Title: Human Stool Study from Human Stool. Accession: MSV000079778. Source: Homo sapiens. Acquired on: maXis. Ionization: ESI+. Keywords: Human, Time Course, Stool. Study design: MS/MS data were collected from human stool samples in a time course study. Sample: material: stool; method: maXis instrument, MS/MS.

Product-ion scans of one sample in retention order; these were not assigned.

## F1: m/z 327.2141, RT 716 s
327.2146 | 100 / 325.2525 | 10 /
325.2250 | 17 / 249.0808 | 10 /
245.0442 | 10 / 233.8826 | 9 /
230.8738 | 10 / 228.8998 | 10 /
205.1096 | 9 / 193.1145 | 10 /
183.0188 | 9 / 175.0222 | 10 /
162.1260 | 9 / 161.1229 | 9 /
149.1266 | 10 / 136.1183 | 9 /
135.0906 | 10 / 133.1019 | 11 /
124.0783 | 9 / 121.0974 | 10 /
119.0762 | 9 / 105.0664 | 16

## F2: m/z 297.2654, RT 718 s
265.2411 | 47 / 247.2310 | 61 /
205.1847 | 25 / 191.1708 | 32 /
177.1555 | 22 / 167.1378 | 27 /
163.1402 | 53 / 153.1198 | 33 /
149.1255 | 95 / 139.1076 | 42 /
137.1260 | 19 / 136.1171 | 19 /
135.1116 | 100 / 125.0903 | 44 /
121.0965 | 57 / 109.0970 | 74 /
107.0816 | 45 / 97.0988 | 36 /
97.0613 | 50 / 95.0823 | 26 /
93.0672 | 29 / 91.0518 | 20

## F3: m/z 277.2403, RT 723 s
263.2559 | 11 / 255.1120 | 16 /
224.1315 | 11 / 221.0828 | 10 /
214.0757 | 10 / 189.0209 | 10 /
170.1083 | 12 / 165.1225 | 12 /
153.9828 | 10 / 152.1115 | 12 /
150.0252 | 10 / 149.0172 | 100 /
143.0954 | 11 / 141.1216 | 13 /
139.1100 | 10 / 138.0150 | 10 /
137.0569 | 10 / 123.0797 | 12 /
121.0243 | 14 / 107.0811 | 11 /
95.0909 | 15 / 95.0423 | 12

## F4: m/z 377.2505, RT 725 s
377.2524 | 100 / 295.2513 | 19 /
247.2317 | 10 / 225.0335 | 14 /
215.0180 | 9 / 203.0113 | 10 /
200.0063 | 10 / 199.0000 | 10 /
197.0020 | 11 / 190.9993 | 11 /
188.9986 | 12 / 187.0152 | 10 /
186.9970 | 9 / 185.0041 | 10 /
169.0063 | 12 / 165.0110 | 9 /
153.0191 | 9 / 140.9754 | 11 /
125.0178 | 10 / 121.1002 | 9 /
114.0625 | 11 / 113.0563 | 27

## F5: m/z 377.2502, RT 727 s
377.2481 | 100 / 339.1396 | 8 /
295.2531 | 12 / 265.2462 | 11 /
265.0851 | 8 / 205.0436 | 11 /
198.9894 | 11 / 196.9982 | 12 /
195.0169 | 10 / 190.9951 | 10 /
185.0025 | 10 / 181.1521 | 11 /
179.0057 | 9 / 174.9809 | 11 /
173.0049 | 12 / 170.9884 | 14 /
169.0084 | 10 / 153.0146 | 18 /
140.9794 | 11 / 113.0546 | 32 /
96.0488 | 14 / 93.0608 | 8

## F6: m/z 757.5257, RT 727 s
405.2728 | 5 / 404.2671 | 27 /
403.2645 | 100 / 401.2449 | 1 /
379.2544 | 3 / 378.3239 | 1 /
378.2532 | 20 / 377.2500 | 99 /
377.1600 | 1 / 295.2506 | 1 /
264.2589 | 1 / 125.0159 | 3

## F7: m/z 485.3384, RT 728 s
485.3365 | 100 / 483.3987 | 4 /
483.3568 | 7 / 465.1107 | 4 /
452.2167 | 4 / 417.7242 | 4 /
362.2941 | 8 / 357.1242 | 5 /
342.9892 | 5 / 265.0715 | 5 /
257.1735 | 5 / 231.9989 | 6 /
213.2331 | 4 / 209.1084 | 4 /
203.9439 | 4 / 186.9850 | 4 /
186.8465 | 4 / 172.9615 | 4 /
156.1312 | 4 / 146.0566 | 4 /
107.0514 | 5 / 93.0686 | 5

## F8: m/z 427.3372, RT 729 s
409.3324 | 15 / 254.1763 | 16 /
205.1099 | 15 / 201.1197 | 17 /
191.0971 | 22 / 189.0099 | 18 /
179.0927 | 19 / 175.1457 | 15 /
166.0875 | 38 / 165.0845 | 100 /
163.1050 | 20 / 155.0601 | 13 /
154.0568 | 13 / 151.8983 | 14 /
149.1281 | 16 / 149.0901 | 22 /
147.0745 | 20 / 137.1290 | 16 /
137.0546 | 14 / 135.0764 | 25 /
120.0767 | 26 / 109.0948 | 19

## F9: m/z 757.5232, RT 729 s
405.3188 | 1 / 405.2717 | 7 /
404.3309 | 2 / 404.2679 | 35 /
404.1627 | 2 / 403.2637 | 100 /
401.2418 | 1 / 400.2391 | 2 /
386.2544 | 2 / 380.7933 | 1 /
379.2597 | 3 / 379.1566 | 1 /
378.2541 | 21 / 377.3051 | 3 /
377.2495 | 86 / 295.2496 | 1 /
283.7750 | 2 / 281.1126 | 1 /
240.1406 | 1 / 210.0349 | 2 /
125.0175 | 5 / 123.1109 | 1

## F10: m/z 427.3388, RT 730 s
357.2575 | 14 / 289.2006 | 13 /
272.8004 | 11 / 271.1580 | 11 /
233.1431 | 10 / 225.0761 | 12 /
219.1296 | 14 / 206.1270 | 12 /
205.1107 | 33 / 203.1388 | 11 /
203.0956 | 17 / 191.1008 | 18 /
187.1028 | 17 / 177.0834 | 35 /
175.1344 | 14 / 175.1036 | 18 /
166.0887 | 28 / 165.0838 | 100 /
149.0883 | 14 / 137.0893 | 14 /
135.0716 | 12 / 105.0660 | 10

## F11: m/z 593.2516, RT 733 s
593.2517 | 100 / 590.4262 | 16 /
534.2356 | 9 / 533.2417 | 13 /
489.2409 | 20 / 480.1580 | 8 /
434.2410 | 8 / 380.1037 | 8 /
337.2618 | 12 / 314.1969 | 8 /
270.1413 | 8 / 251.0367 | 8 /
235.0399 | 8 / 222.0952 | 8 /
211.0766 | 8 / 204.0721 | 8 /
196.9653 | 8 / 152.0334 | 8 /
137.0362 | 9 / 131.0760 | 8 /
130.1514 | 9 / 128.1006 | 8

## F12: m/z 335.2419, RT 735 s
335.2402 | 100 / 333.1442 | 7 /
299.1500 | 7 / 245.0138 | 7 /
197.0084 | 6 / 189.0026 | 7 /
187.1403 | 7 / 185.0072 | 9 /
179.0280 | 7 / 175.1305 | 7 /
171.0163 | 7 / 158.9969 | 11 /
155.9676 | 6 / 151.9819 | 6 /
149.1308 | 7 / 149.0161 | 25 /
141.0109 | 7 / 140.9779 | 6 /
122.1006 | 6 / 109.0952 | 7 /
95.0504 | 7 / 51.9149 | 7

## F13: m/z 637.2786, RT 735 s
637.2766 | 36 / 583.2236 | 9 /
582.2204 | 36 / 581.2191 | 100 /
526.1595 | 16 / 525.1582 | 44 /
469.0956 | 9 / 394.0726 | 9 /
393.0685 | 41 / 338.0128 | 4 /
337.0088 | 37 / 335.2420 | 8 /
327.2168 | 13 / 325.1969 | 4 /
295.0964 | 4 / 239.0367 | 8 /
227.0395 | 3 / 189.1550 | 4 /
177.0471 | 3 / 163.0068 | 3 /
148.1143 | 3 / 147.1119 | 7

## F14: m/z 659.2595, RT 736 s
659.2605 | 100 / 657.4379 | 4 /
638.2849 | 4 / 583.2288 | 7 /
525.1591 | 4 / 481.3644 | 4 /
349.2467 | 4 / 348.2010 | 4 /
345.2253 | 6 / 345.1818 | 4 /
343.1945 | 4 / 335.2432 | 15 /
331.1579 | 4 / 319.2162 | 4 /
306.2323 | 3 / 302.1251 | 7 /
301.1252 | 7 / 293.1602 | 4 /
272.0492 | 4 / 208.0151 | 4 /
199.1612 | 4 / 151.0766 | 4

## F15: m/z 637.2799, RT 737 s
637.2771 | 26 / 583.2202 | 9 /
582.2215 | 36 / 581.2191 | 100 /
527.1629 | 2 / 526.1600 | 14 /
525.1584 | 43 / 470.1041 | 2 /
469.0955 | 10 / 395.0800 | 2 /
394.0718 | 11 / 393.0700 | 35 /
338.0154 | 2 / 337.0103 | 41 /
335.2416 | 7 / 328.2181 | 3 /
327.2157 | 7 / 295.0974 | 5 /
239.0366 | 5 / 227.0369 | 3 /
189.1576 | 2 / 147.1117 | 11

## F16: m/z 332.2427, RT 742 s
300.2481 | 46 / 287.2415 | 42 /
282.2310 | 49 / 264.2343 | 67 /
254.8620 | 33 / 253.2401 | 58 /
245.2154 | 100 / 229.1865 | 34 /
222.1902 | 38 / 221.2195 | 49 /
183.1352 | 42 / 169.1472 | 46 /
141.1220 | 77 / 135.1110 | 56 /
134.0972 | 33 / 133.0955 | 69 /
130.9942 | 33 / 123.1119 | 42 /
119.0827 | 82 / 109.0979 | 82 /
107.0824 | 35 / 97.0994 | 47

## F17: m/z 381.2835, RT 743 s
381.2829 | 100 / 379.2643 | 11 /
349.3077 | 7 / 322.2720 | 7 /
303.2563 | 10 / 239.1928 | 13 /
169.0266 | 8 / 164.9869 | 7 /
159.1134 | 7 / 159.0065 | 8 /
155.0122 | 8 / 154.9910 | 7 /
149.0892 | 9 / 144.9893 | 7 /
135.1076 | 8 / 129.0997 | 6 /
123.1135 | 7 / 121.0968 | 10 /
113.9760 | 7 / 113.0566 | 32 /
109.0963 | 6 / 95.0483 | 11

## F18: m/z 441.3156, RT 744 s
441.3148 | 100 / 419.1051 | 14 /
385.8077 | 22 / 327.2141 | 17 /
306.2719 | 15 / 305.2729 | 16 /
237.1543 | 15 / 221.0372 | 14 /
203.1653 | 15 / 200.0495 | 14 /
199.0624 | 17 / 190.9954 | 20 /
174.9945 | 14 / 173.1264 | 14 /
172.9874 | 21 / 165.0878 | 20 /
159.0341 | 15 / 158.0278 | 56 /
139.1108 | 16 / 123.0739 | 20 /
112.9973 | 19 / 105.0706 | 16

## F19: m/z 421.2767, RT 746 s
421.2774 | 100 / 419.2702 | 20 /
402.3320 | 14 / 401.3241 | 38 /
381.2931 | 21 / 380.2763 | 17 /
379.2603 | 14 / 362.2593 | 22 /
348.7214 | 14 / 331.2141 | 17 /
301.3112 | 13 / 271.0472 | 14 /
270.1918 | 13 / 201.1533 | 23 /
185.0022 | 15 / 178.0880 | 18 /
177.0854 | 34 / 163.0779 | 20 /
138.0601 | 24 / 137.0574 | 45 /
136.0499 | 16 / 119.0798 | 24

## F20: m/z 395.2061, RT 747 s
349.1772 | 26 / 331.1664 | 60 /
313.1557 | 48 / 213.0335 | 32 /
199.0188 | 36 / 198.9938 | 29 /
190.9970 | 31 / 188.9984 | 87 /
186.9775 | 23 / 185.0034 | 50 /
184.9797 | 51 / 177.0000 | 31 /
176.9797 | 42 / 174.9837 | 100 /
173.0045 | 90 / 170.9892 | 86 /
158.9898 | 75 / 156.9745 | 37 /
153.0144 | 26 / 145.0083 | 30 /
142.9943 | 24 / 116.9692 | 29

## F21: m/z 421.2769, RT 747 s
421.2760 | 100 / 419.3265 | 19 /
419.1908 | 13 / 402.3163 | 14 /
401.3209 | 13 / 400.3178 | 28 /
381.2874 | 25 / 361.2647 | 20 /
321.1293 | 14 / 313.1954 | 13 /
203.0181 | 19 / 185.0020 | 17 /
181.1909 | 13 / 170.9947 | 26 /
161.0509 | 17 / 157.0974 | 13 /
155.0082 | 17 / 150.0629 | 18 /
146.9725 | 15 / 140.0808 | 13 /
139.0679 | 16 / 137.0521 | 18

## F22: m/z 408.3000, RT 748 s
408.3015 | 100 / 394.1688 | 19 /
362.9878 | 24 / 323.2328 | 19 /
285.7627 | 24 / 282.1319 | 24 /
250.1698 | 27 / 245.2079 | 20 /
216.0827 | 21 / 199.0255 | 19 /
191.0993 | 34 / 188.0070 | 21 /
185.0642 | 20 / 169.0196 | 27 /
167.9903 | 19 / 159.1169 | 18 /
151.1433 | 20 / 149.0539 | 20 /
149.0248 | 20 / 147.1140 | 18 /
144.9929 | 20 / 141.9479 | 18

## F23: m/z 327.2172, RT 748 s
327.2170 | 100 / 325.2026 | 26 /
297.0340 | 11 / 273.8765 | 9 /
270.9206 | 11 / 262.0046 | 9 /
253.2567 | 10 / 223.1491 | 11 /
222.8523 | 10 / 209.1969 | 9 /
206.8538 | 9 / 197.0974 | 9 /
185.8627 | 9 / 185.0939 | 10 /
174.9814 | 9 / 158.0531 | 9 /
149.0515 | 9 / 149.0224 | 9 /
131.8378 | 11 / 123.1158 | 9 /
121.0973 | 9 / 115.9624 | 10

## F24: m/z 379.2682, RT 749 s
379.2681 | 100 / 303.2549 | 11 /
297.2738 | 15 / 249.0950 | 10 /
207.0595 | 12 / 199.0218 | 12 /
191.0305 | 11 / 186.9689 | 11 /
184.9764 | 10 / 181.0455 | 14 /
176.9727 | 12 / 170.9861 | 15 /
167.0245 | 16 / 166.9869 | 11 /
165.0112 | 14 / 156.9986 | 11 /
155.0116 | 10 / 153.0155 | 14 /
143.0130 | 12 / 130.9949 | 14 /
121.0666 | 11 / 113.0563 | 20

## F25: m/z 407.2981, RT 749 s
407.2960 | 100 / 405.2749 | 18 /
328.0245 | 12 / 319.2424 | 11 /
298.7285 | 10 / 279.1348 | 10 /
263.1175 | 11 / 252.1189 | 9 /
250.1685 | 19 / 214.2427 | 10 /
213.1589 | 17 / 206.1424 | 11 /
191.0992 | 11 / 187.1112 | 10 /
179.1151 | 9 / 169.0156 | 10 /
165.0853 | 11 / 163.1436 | 10 /
159.1393 | 11 / 121.1038 | 9 /
113.0027 | 12 / 111.0748 | 9

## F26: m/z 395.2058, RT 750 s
331.1682 | 48 / 313.1545 | 46 /
199.0186 | 62 / 198.9954 | 39 /
190.9961 | 47 / 188.9986 | 76 /
187.0126 | 30 / 186.9976 | 32 /
185.0032 | 71 / 184.9789 | 72 /
181.0452 | 32 / 176.9789 | 48 /
174.9821 | 90 / 173.0046 | 96 /
170.9888 | 85 / 167.0300 | 39 /
158.9889 | 100 / 156.9752 | 35 /
155.0321 | 32 / 142.9946 | 31 /
141.0147 | 30 / 130.9953 | 42

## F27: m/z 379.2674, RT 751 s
379.2658 | 100 / 269.0945 | 16 /
213.0337 | 11 / 207.0623 | 12 /
199.0157 | 17 / 195.0632 | 10 /
188.9959 | 20 / 185.0450 | 12 /
185.0033 | 26 / 184.9780 | 21 /
181.0437 | 12 / 174.9844 | 18 /
170.9858 | 13 / 169.0095 | 13 /
167.0112 | 17 / 166.9893 | 11 /
155.0064 | 14 / 142.9983 | 15 /
124.9864 | 15 / 116.9790 | 13 /
113.0536 | 12 / 44.9788 | 10

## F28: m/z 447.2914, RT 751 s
447.2913 | 100 / 429.3603 | 9 /
399.3311 | 7 / 388.2729 | 8 /
387.2750 | 25 / 384.2887 | 8 /
328.2861 | 6 / 272.9525 | 7 /
246.0737 | 7 / 233.1521 | 8 /
231.1804 | 7 / 216.1058 | 7 /
191.1012 | 11 / 187.1385 | 6 /
165.0850 | 37 / 151.0695 | 34 /
150.0634 | 8 / 147.1114 | 7 /
140.0712 | 7 / 135.1152 | 10 /
112.1141 | 7 / 108.0754 | 10

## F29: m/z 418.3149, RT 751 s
418.3140 | 61 / 416.3086 | 13 /
401.3189 | 29 / 400.3166 | 59 /
361.2548 | 14 / 274.2176 | 18 /
273.2095 | 16 / 227.0555 | 11 /
191.0996 | 61 / 178.0881 | 17 /
177.0855 | 100 / 175.0680 | 29 /
174.1068 | 12 / 170.9983 | 13 /
163.0682 | 33 / 161.1259 | 11 /
150.0686 | 11 / 138.0626 | 22 /
137.0554 | 95 / 136.0490 | 19 /
121.1002 | 11 / 91.8802 | 13

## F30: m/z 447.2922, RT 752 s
447.2904 | 100 / 428.3527 | 3 /
404.3150 | 3 / 388.2724 | 6 /
387.2687 | 12 / 328.2813 | 4 /
255.1637 | 3 / 201.1173 | 4 /
192.0967 | 3 / 188.0835 | 3 /
187.1224 | 3 / 177.0821 | 4 /
166.0868 | 4 / 165.0840 | 10 /
164.0749 | 3 / 161.0888 | 3 /
153.0900 | 3 / 151.0705 | 13 /
145.0587 | 5 / 126.0466 | 3 /
109.0958 | 5 / 107.0440 | 4

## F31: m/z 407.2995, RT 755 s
407.3000 | 100 / 405.2828 | 68 /
397.6537 | 12 / 361.3161 | 23 /
360.3080 | 70 / 331.3311 | 13 /
295.0473 | 11 / 285.2491 | 12 /
271.0878 | 13 / 252.1258 | 11 /
250.1655 | 21 / 239.0810 | 12 /
217.1741 | 11 / 213.1622 | 11 /
201.0519 | 12 / 181.9812 | 11 /
178.1125 | 18 / 161.1284 | 16 /
155.0050 | 12 / 136.1125 | 11 /
112.9472 | 13 / 95.0800 | 11

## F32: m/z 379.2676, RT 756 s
379.2644 | 35 / 213.0350 | 30 /
203.0132 | 33 / 199.0179 | 59 /
198.9946 | 33 / 195.0632 | 25 /
190.9955 | 30 / 188.9998 | 97 /
186.9992 | 33 / 185.0043 | 100 /
184.9769 | 39 / 181.0467 | 35 /
174.9847 | 77 / 172.9810 | 22 /
170.9896 | 63 / 167.0291 | 49 /
167.0066 | 29 / 156.9731 | 43 /
153.0151 | 45 / 145.0108 | 24 /
142.9941 | 34 / 130.9959 | 35

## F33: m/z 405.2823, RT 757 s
405.2824 | 100 / 401.9254 | 7 /
386.2686 | 7 / 361.3084 | 27 /
360.3052 | 39 / 347.1526 | 7 /
346.1497 | 7 / 326.1553 | 7 /
306.0215 | 7 / 274.2152 | 8 /
250.2509 | 7 / 250.1731 | 7 /
171.1298 | 7 / 157.0351 | 7 /
151.1384 | 8 / 139.9232 | 7 /
138.1326 | 8 / 131.0834 | 7 /
128.0696 | 8 / 105.0624 | 8 /
101.0691 | 7 / 94.0612 | 7

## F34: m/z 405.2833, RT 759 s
405.2816 | 100 / 403.3157 | 5 /
403.2617 | 6 / 365.7961 | 3 /
361.3162 | 4 / 360.3119 | 9 /
345.2566 | 3 / 324.2785 | 4 /
323.2812 | 4 / 248.0332 | 3 /
221.0609 | 3 / 209.9934 | 3 /
209.0554 | 4 / 199.0502 | 3 /
150.0970 | 3 / 140.9976 | 3 /
137.0580 | 3 / 135.0687 | 3 /
133.0916 | 3 / 125.0145 | 3 /
123.1160 | 4 / 121.0996 | 3

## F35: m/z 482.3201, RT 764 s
482.3224 | 100 / 480.3122 | 17 /
421.0858 | 16 / 351.0083 | 14 /
345.0088 | 14 / 338.9784 | 16 /
337.0104 | 16 / 321.9930 | 15 /
319.2462 | 38 / 314.9776 | 22 /
310.9799 | 14 / 310.9338 | 16 /
294.9576 | 14 / 284.9632 | 14 /
274.9381 | 14 / 270.9438 | 26 /
268.9234 | 17 / 256.9314 | 14 /
253.9493 | 17 / 248.9238 | 15 /
230.9227 | 19 / 186.0626 | 15

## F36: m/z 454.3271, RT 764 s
454.3261 | 100 / 452.2977 | 6 /
452.0103 | 5 / 410.1824 | 5 /
327.2238 | 6 / 325.9917 | 5 /
310.1433 | 5 / 306.2669 | 16 /
305.2698 | 17 / 296.6859 | 5 /
287.2139 | 6 / 274.0849 | 5 /
237.1248 | 5 / 213.0775 | 8 /
201.1258 | 6 / 176.1542 | 5 /
173.0562 | 7 / 173.0215 | 6 /
172.0455 | 20 / 120.0781 | 10 /
95.0803 | 5 / 56.9018 | 6

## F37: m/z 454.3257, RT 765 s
454.3246 | 100 / 452.3011 | 7 /
417.2285 | 6 / 395.2351 | 5 /
306.2747 | 7 / 305.2690 | 13 /
255.1239 | 7 / 213.0830 | 8 /
203.1234 | 7 / 190.0692 | 6 /
188.9998 | 8 / 187.0194 | 5 /
185.9282 | 5 / 174.0549 | 8 /
173.0512 | 7 / 172.0427 | 31 /
166.0807 | 7 / 162.1403 | 5 /
138.1003 | 6 / 118.0504 | 6 /
113.0002 | 7 / 112.1103 | 5

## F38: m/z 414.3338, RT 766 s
339.1598 | 3 / 275.7817 | 3 /
255.2036 | 5 / 245.0591 | 3 /
205.1161 | 8 / 192.1021 | 6 /
191.1002 | 33 / 190.0967 | 3 /
177.0858 | 9 / 166.0854 | 3 /
165.0855 | 5 / 163.1052 | 4 /
161.1293 | 3 / 158.0659 | 3 /
153.0859 | 3 / 152.0737 | 13 /
151.0708 | 100 / 147.0758 | 3 /
145.0956 | 3 / 135.0744 | 6 /
123.0755 | 8 / 119.0784 | 3

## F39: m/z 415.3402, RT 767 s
413.3142 | 4 / 273.2118 | 9 /
255.2017 | 6 / 219.1287 | 5 /
205.1136 | 6 / 192.1059 | 3 /
191.0987 | 23 / 177.0829 | 10 /
176.0768 | 3 / 171.0260 | 4 /
170.9877 | 4 / 166.0919 | 3 /
165.0849 | 3 / 161.1251 | 5 /
152.0726 | 13 / 151.0696 | 100 /
137.0553 | 4 / 135.0769 | 3 /
123.0751 | 8 / 119.0850 | 3 /
108.0533 | 3 / 95.0812 | 5

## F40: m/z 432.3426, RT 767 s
416.3757 | 5 / 415.3397 | 25 /
414.3336 | 49 / 217.1188 | 6 /
206.1237 | 5 / 205.1145 | 7 /
192.1027 | 7 / 191.0989 | 40 /
189.0860 | 7 / 177.0830 | 11 /
175.1060 | 7 / 175.0709 | 6 /
166.0785 | 5 / 163.1413 | 6 /
152.0762 | 13 / 151.0709 | 100 /
150.0621 | 28 / 149.1226 | 7 /
135.0716 | 7 / 123.0762 | 6 /
120.0781 | 8 / 105.0681 | 6

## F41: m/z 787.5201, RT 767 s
787.5192 | 100 / 715.1993 | 5 /
560.7822 | 5 / 505.2996 | 5 /
451.2780 | 4 / 440.0409 | 6 /
417.2743 | 7 / 407.2945 | 9 /
406.3091 | 14 / 405.2806 | 21 /
403.2646 | 5 / 396.2358 | 7 /
395.2366 | 14 / 381.1646 | 7 /
380.1562 | 5 / 362.2637 | 4 /
360.3043 | 5 / 351.2437 | 6 /
259.0756 | 5 / 229.1497 | 5 /
184.0656 | 10 / 168.0368 | 4

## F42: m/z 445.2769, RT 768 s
445.2749 | 100 / 405.2364 | 13 /
397.1504 | 13 / 386.2613 | 36 /
385.2548 | 36 / 302.0881 | 16 /
278.1372 | 13 / 261.1529 | 13 /
233.1071 | 19 / 219.1735 | 13 /
203.1769 | 13 / 200.1398 | 13 /
185.0265 | 13 / 180.0596 | 13 /
179.0649 | 14 / 165.0860 | 47 /
160.1241 | 13 / 149.9095 | 14 /
149.1220 | 13 / 145.0930 | 13 /
135.1172 | 15 / 132.0754 | 13

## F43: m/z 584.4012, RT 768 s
337.2342 | 23 / 237.1538 | 23 /
225.1587 | 18 / 223.1361 | 23 /
221.1456 | 32 / 197.1246 | 21 /
184.1153 | 19 / 181.0952 | 22 /
175.1419 | 33 / 173.1267 | 20 /
169.0937 | 19 / 165.0857 | 18 /
159.1100 | 40 / 157.0956 | 32 /
145.0960 | 48 / 143.0817 | 21 /
135.1111 | 20 / 133.0981 | 28 /
121.0945 | 21 / 119.0825 | 23 /
110.1000 | 19 / 109.0980 | 100

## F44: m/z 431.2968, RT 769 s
431.2931 | 36 / 415.3356 | 25 /
414.3361 | 65 / 386.3239 | 9 /
315.2213 | 11 / 259.0116 | 8 /
205.1110 | 16 / 203.1008 | 16 /
191.0990 | 38 / 177.0873 | 11 /
175.0687 | 13 / 169.0262 | 9 /
167.0566 | 11 / 166.0930 | 10 /
165.0854 | 11 / 164.0749 | 11 /
152.0734 | 14 / 151.0702 | 100 /
150.0651 | 18 / 135.0816 | 9 /
118.0826 | 8 / 108.9755 | 9

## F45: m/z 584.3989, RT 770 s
225.1566 | 17 / 223.1401 | 16 /
221.1441 | 40 / 209.1224 | 45 /
205.1475 | 24 / 201.1551 | 32 /
199.1409 | 22 / 197.1240 | 24 /
194.0981 | 18 / 187.1403 | 19 /
183.1087 | 17 / 175.1380 | 20 /
173.1269 | 27 / 171.1098 | 39 /
170.1011 | 16 / 159.1104 | 17 /
157.0960 | 37 / 145.0959 | 44 /
133.0974 | 23 / 125.0908 | 20 /
121.0987 | 22 / 109.0977 | 100

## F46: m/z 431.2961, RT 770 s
416.3340 | 12 / 415.3355 | 25 /
414.3332 | 76 / 357.2653 | 9 /
231.1275 | 11 / 206.1214 | 10 /
205.1174 | 12 / 192.1028 | 13 /
191.0969 | 15 / 189.1614 | 9 /
189.0848 | 11 / 187.0052 | 8 /
177.0852 | 23 / 175.0681 | 9 /
166.0789 | 8 / 165.0863 | 10 /
152.0726 | 13 / 151.0703 | 100 /
150.0637 | 23 / 144.9856 | 9 /
123.0768 | 10 / 117.0650 | 9

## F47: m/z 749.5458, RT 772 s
749.5416 | 9 / 747.4534 | 16 /
746.5103 | 10 / 511.2190 | 9 /
455.3674 | 10 / 385.2162 | 10 /
358.2659 | 28 / 357.3409 | 11 /
357.2641 | 100 / 355.2435 | 9 /
297.9118 | 9 / 275.2006 | 12 /
264.2553 | 11 / 254.0989 | 9 /
247.2354 | 9 / 247.1499 | 9 /
243.1995 | 11 / 215.1698 | 12 /
201.1564 | 11 / 173.1317 | 10 /
119.0804 | 9 / 95.0858 | 13

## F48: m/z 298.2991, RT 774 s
298.2994 | 100 / 282.2193 | 8 /
256.1694 | 7 / 255.1587 | 8 /
254.3149 | 9 / 251.8989 | 8 /
242.2450 | 7 / 240.1304 | 7 /
239.0474 | 6 / 228.8930 | 7 /
218.8913 | 7 / 215.8874 | 13 /
210.8829 | 7 / 209.1361 | 6 /
190.0926 | 7 / 184.8889 | 7 /
175.1449 | 6 / 174.1073 | 9 /
157.0967 | 7 / 147.0083 | 7 /
115.9612 | 13 / 99.0929 | 7

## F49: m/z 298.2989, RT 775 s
298.2994 | 100 / 234.8772 | 8 /
233.8906 | 14 / 229.1519 | 9 /
222.1088 | 9 / 217.9427 | 9 /
217.8808 | 8 / 208.0970 | 10 /
171.1122 | 9 / 147.1121 | 8 /
145.0965 | 9 / 144.1330 | 9 /
135.1144 | 9 / 130.9974 | 8 /
117.9551 | 8 / 116.1073 | 10 /
115.9634 | 8 / 103.0716 | 10 /
103.0514 | 9 / 102.0972 | 9 /
97.0615 | 8 / 93.0695 | 10

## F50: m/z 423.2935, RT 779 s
423.2919 | 100 / 421.2216 | 11 /
234.1891 | 9 / 233.1773 | 9 /
211.0186 | 15 / 202.0060 | 8 /
199.0187 | 19 / 195.0618 | 11 /
189.0012 | 15 / 184.9791 | 13 /
183.0474 | 11 / 181.0458 | 9 /
179.0013 | 9 / 172.0312 | 9 /
169.0191 | 13 / 167.0265 | 12 /
157.0100 | 11 / 155.0088 | 13 /
142.9944 | 8 / 139.9990 | 12 /
124.1394 | 9 / 123.0743 | 8

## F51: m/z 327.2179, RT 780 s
327.2181 | 100 / 325.2047 | 22 /
263.8747 | 12 / 261.8813 | 16 /
238.8705 | 14 / 235.8815 | 18 /
233.8962 | 37 / 230.8787 | 18 /
228.8992 | 12 / 220.8627 | 17 /
216.8828 | 12 / 215.8819 | 19 /
212.8666 | 11 / 192.8672 | 18 /
187.9693 | 13 / 182.9105 | 12 /
161.0740 | 14 / 156.0532 | 12 /
148.0876 | 14 / 116.9731 | 11 /
111.0793 | 21 / 105.0709 | 12

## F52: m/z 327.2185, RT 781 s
327.2198 | 100 / 325.2030 | 33 /
284.2592 | 16 / 283.1796 | 12 /
263.8848 | 19 / 261.8860 | 21 /
238.9587 | 13 / 233.8927 | 17 /
227.7731 | 13 / 225.2274 | 11 /
217.8819 | 15 / 215.8808 | 30 /
214.8639 | 11 / 202.8596 | 16 /
195.8639 | 15 / 192.8714 | 16 /
185.0108 | 11 / 161.0883 | 13 /
159.0849 | 11 / 111.0774 | 13 /
109.0630 | 11 / 95.0842 | 10

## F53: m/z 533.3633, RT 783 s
533.3618 | 52 / 531.3535 | 11 /
413.0839 | 10 / 409.3120 | 9 /
408.3030 | 29 / 407.2983 | 100 /
389.2983 | 10 / 389.2744 | 9 /
371.0354 | 11 / 314.9435 | 10 /
298.9602 | 9 / 263.2426 | 9 /
256.2749 | 10 / 209.2688 | 11 /
187.0985 | 9 / 185.1136 | 9 /
183.9903 | 9 / 154.9999 | 10 /
147.0760 | 9 / 144.0401 | 9 /
130.8860 | 9 / 113.0004 | 9

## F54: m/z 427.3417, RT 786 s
259.0887 | 2 / 214.0804 | 2 /
206.1188 | 3 / 205.1145 | 13 /
191.0994 | 3 / 185.0010 | 2 /
179.0997 | 4 / 177.0837 | 3 /
176.0773 | 2 / 175.0817 | 2 /
166.0890 | 6 / 166.0540 | 2 /
165.0857 | 100 / 164.8827 | 2 /
163.0700 | 3 / 151.0670 | 2 /
147.9038 | 2 / 144.9908 | 2 /
137.0918 | 13 / 135.0765 | 4 /
129.9438 | 2 / 123.1145 | 3

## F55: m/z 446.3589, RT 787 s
429.3516 | 10 / 428.3482 | 26 /
427.3411 | 6 / 245.1455 | 6 /
232.1364 | 5 / 231.1327 | 5 /
205.1153 | 19 / 203.0991 | 6 /
191.1000 | 8 / 189.1201 | 9 /
189.0845 | 6 / 177.0851 | 9 /
175.1051 | 6 / 171.1146 | 6 /
166.0895 | 14 / 165.0854 | 100 /
164.1125 | 5 / 164.0791 | 9 /
159.1172 | 5 / 151.0706 | 6 /
149.0914 | 18 / 137.0916 | 5

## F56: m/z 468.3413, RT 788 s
468.3378 | 100 / 466.5307 | 13 /
368.0468 | 10 / 357.1838 | 12 /
306.2690 | 13 / 305.2726 | 15 /
301.2461 | 10 / 273.1739 | 12 /
244.0365 | 13 / 242.0594 | 10 /
207.9507 | 11 / 207.1746 | 10 /
204.0991 | 11 / 196.1391 | 13 /
186.0624 | 20 / 181.0248 | 10 /
176.9859 | 11 / 169.0143 | 10 /
151.1095 | 10 / 145.0244 | 13 /
133.9761 | 11 / 126.0223 | 14

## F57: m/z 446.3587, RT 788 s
429.3520 | 18 / 428.3506 | 34 /
289.2061 | 5 / 231.1314 | 13 /
217.1140 | 7 / 205.1159 | 28 /
203.1000 | 13 / 192.0999 | 5 /
191.1005 | 13 / 190.0914 | 6 /
189.1175 | 7 / 179.0990 | 8 /
177.0856 | 5 / 173.1216 | 5 /
166.0895 | 21 / 165.0851 | 100 /
164.0764 | 24 / 163.1030 | 9 /
151.0704 | 8 / 149.0914 | 13 /
145.0952 | 5 / 137.0916 | 6

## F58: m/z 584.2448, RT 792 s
584.2438 | 7 / 511.2124 | 2 /
509.2061 | 1 / 504.3427 | 2 /
301.1408 | 5 / 300.1324 | 21 /
299.1300 | 100 / 298.1185 | 2 /
297.1142 | 6 / 287.1246 | 6 /
286.1223 | 25 / 284.1025 | 2 /
271.1352 | 2 / 271.0992 | 2 /
269.0951 | 3 / 227.1104 | 5 /
225.0952 | 2 / 221.1445 | 2 /
213.0954 | 2 / 211.0796 | 1 /
171.1120 | 1 / 133.0971 | 1

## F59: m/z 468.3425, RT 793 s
468.3433 | 100 / 466.5218 | 10 /
410.1229 | 5 / 379.1955 | 6 /
361.1918 | 7 / 343.1917 | 6 /
306.2698 | 7 / 305.2716 | 19 /
285.0927 | 7 / 229.0413 | 6 /
227.0932 | 9 / 197.1070 | 7 /
190.9924 | 8 / 186.0587 | 33 /
181.1173 | 6 / 176.9820 | 9 /
173.9848 | 8 / 172.9821 | 11 /
172.0474 | 6 / 160.9855 | 5 /
160.0713 | 9 / 118.0897 | 6

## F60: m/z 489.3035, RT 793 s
489.3046 | 100 / 487.3497 | 8 /
430.2930 | 24 / 429.3289 | 14 /
429.2821 | 36 / 419.9263 | 9 /
337.1654 | 9 / 330.3121 | 11 /
258.0810 | 9 / 254.2335 | 8 /
207.1068 | 8 / 203.1723 | 10 /
201.0079 | 8 / 180.9914 | 8 /
150.1245 | 16 / 149.1290 | 9 /
147.1073 | 8 / 121.1178 | 10 /
121.0994 | 16 / 107.0816 | 13 /
105.0649 | 9 / 95.0855 | 8

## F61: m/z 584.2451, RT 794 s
584.2439 | 6 / 569.2198 | 1 /
511.2118 | 2 / 301.1392 | 4 /
300.1337 | 25 / 299.1299 | 100 /
298.1203 | 3 / 297.1153 | 7 /
287.1252 | 4 / 286.1228 | 26 /
285.1117 | 2 / 284.1082 | 2 /
271.1353 | 4 / 271.0988 | 3 /
269.0952 | 6 / 268.1168 | 2 /
238.1044 | 1 / 228.1128 | 2 /
227.1098 | 6 / 211.0788 | 1 /
145.0986 | 2 / 121.0995 | 1

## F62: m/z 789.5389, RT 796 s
789.5385 | 100 / 734.3810 | 1 /
609.4270 | 1 / 483.4218 | 1 /
460.0075 | 1 / 445.3037 | 1 /
433.2756 | 3 / 421.2303 | 1 /
419.9788 | 1 / 416.2687 | 2 /
415.2660 | 8 / 398.2612 | 2 /
397.2594 | 6 / 382.2457 | 1 /
367.7503 | 1 / 359.2674 | 2 /
358.2690 | 2 / 357.2687 | 3 /
220.1348 | 1 / 184.0649 | 2 /
165.0882 | 1 / 131.0386 | 1

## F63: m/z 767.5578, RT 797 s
713.5285 | 3 / 359.2749 | 7 /
358.2706 | 27 / 357.2691 | 100 /
340.2590 | 3 / 339.2576 | 10 /
321.2484 | 4 / 275.1940 | 3 /
247.1615 | 3 / 243.1702 | 2 /
235.1633 | 3 / 221.1457 | 5 /
215.1734 | 4 / 195.1336 | 3 /
189.1587 | 3 / 175.1461 | 3 /
163.1407 | 2 / 161.1248 | 2 /
149.1291 | 4 / 147.1126 | 2 /
135.1135 | 3 / 121.0960 | 2
